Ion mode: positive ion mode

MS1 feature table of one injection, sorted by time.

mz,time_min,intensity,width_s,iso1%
158.968,5.18,1.0e2,12,-
588.327,5.18,4.2e1,4,-
111.982,5.18,2.3e1,8,-
610.310,5.18,1.7e1,3,-
640.197,5.18,3.9e1,6,-
112.968,5.19,1.5e1,6,-
117.937,5.19,5.1e0,3,-
112.017,5.20,2.6e1,10,-
145.952,5.20,1.0e1,5,-
477.278,5.21,5.2e1,3,-
110.021,5.21,1.3e1,5,-
171.997,5.21,1.2e1,4,-
128.955,5.23,5.1e1,8,-
191.151,5.23,5.1e1,3,-
393.192,5.23,4.9e1,4,-
113.969,5.23,4.9e1,4,-
449.122,5.23,2.6e1,2,-
743.288,5.23,2.4e1,5,-
209.160,5.23,8.3e1,3,-
105.035,5.23,3.6e1,4,-
402.232,5.24,2.3e1,3,-
143.965,5.24,1.2e1,4,-
383.168,5.26,1.9e1,5,-
588.081,5.28,8.8e1,6,-
1531.310,5.28,8.7e1,4,-
1040.239,5.28,5.1e1,4,-
497.267,5.28,2.0e1,5,-
522.252,5.29,1.1e2,7,-
496.131,5.29,1.1e2,5,-
588.091,5.29,7.9e1,8,-
829.206,5.30,1.0e2,6,51
593.058,5.30,2.8e1,4,-
803.258,5.30,1.4e1,3,-
110.016,5.30,1.3e1,7,-
525.133,5.31,7.7e1,4,-
496.877,5.31,2.2e1,4,-
1009.227,5.33,6.2e1,6,-
977.278,5.33,3.2e1,5,-
993.275,5.33,2.6e1,6,-
112.021,5.34,1.6e1,3,-
